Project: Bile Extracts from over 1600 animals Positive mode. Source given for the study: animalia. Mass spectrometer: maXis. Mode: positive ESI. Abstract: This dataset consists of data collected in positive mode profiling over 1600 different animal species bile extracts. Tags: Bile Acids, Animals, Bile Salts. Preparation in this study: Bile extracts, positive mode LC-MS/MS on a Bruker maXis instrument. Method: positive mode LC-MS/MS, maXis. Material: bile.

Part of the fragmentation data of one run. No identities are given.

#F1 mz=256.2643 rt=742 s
102.635 3
214.139 4
256.263 100

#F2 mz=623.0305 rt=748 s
125.995 4
287.950 4
289.940 4
290.926 4
291.938 4
311.947 4
331.952 13
349.961 4
351.959 8
353.942 5
393.967 19
413.971 12
415.966 10
455.989 16
457.986 5
475.990 25
477.990 33
478.991 4
540.005 100
541.007 13
558.019 28
623.032 82

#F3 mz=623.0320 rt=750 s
204.976 6
289.939 5
290.926 4
329.963 4
331.951 10
349.969 5
351.959 10
353.960 6
373.965 4
393.967 24
413.976 13
415.973 18
455.988 20
457.986 7
475.993 23
477.988 40
478.986 5
540.003 99
541.007 13
558.014 41
559.013 5
623.030 100

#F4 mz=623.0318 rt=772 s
125.994 4
168.003 4
269.937 5
287.951 6
289.945 6
290.927 6
331.953 11
351.961 9
353.955 5
393.969 23
395.966 4
413.977 18
415.971 14
455.990 18
457.984 9
475.994 24
477.987 39
478.985 5
540.005 100
541.007 10
558.017 37
623.033 93

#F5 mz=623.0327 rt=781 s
125.995 5
269.933 5
289.944 8
291.943 5
329.958 6
331.951 14
333.950 5
351.961 10
353.956 6
393.971 22
395.962 4
413.973 14
415.973 13
455.985 19
457.987 6
475.994 23
477.990 41
478.990 5
540.006 100
541.009 9
558.017 35
623.033 87

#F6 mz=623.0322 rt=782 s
125.994 4
287.947 6
289.941 7
290.927 4
329.960 5
331.954 13
351.959 9
353.956 5
393.969 22
395.968 4
413.976 16
415.972 14
455.986 18
457.985 7
475.993 24
477.987 36
478.984 5
540.006 100
541.009 12
558.019 32
559.019 6
623.033 94

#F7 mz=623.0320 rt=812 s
269.936 4
287.945 5
289.944 7
290.932 5
329.960 4
331.954 15
333.953 5
351.962 8
373.962 5
393.969 27
395.966 5
413.977 14
415.973 15
455.989 23
457.979 6
475.995 26
477.987 39
478.984 6
540.006 100
541.009 11
558.019 35
623.029 91

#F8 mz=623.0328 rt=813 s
204.977 5
287.949 5
289.943 9
290.927 4
329.956 5
331.953 12
333.947 6
351.962 10
353.954 5
373.960 4
393.969 26
413.976 16
415.973 14
455.984 17
457.978 5
475.990 22
477.989 40
540.004 100
541.010 12
558.018 33
559.022 4
623.032 87
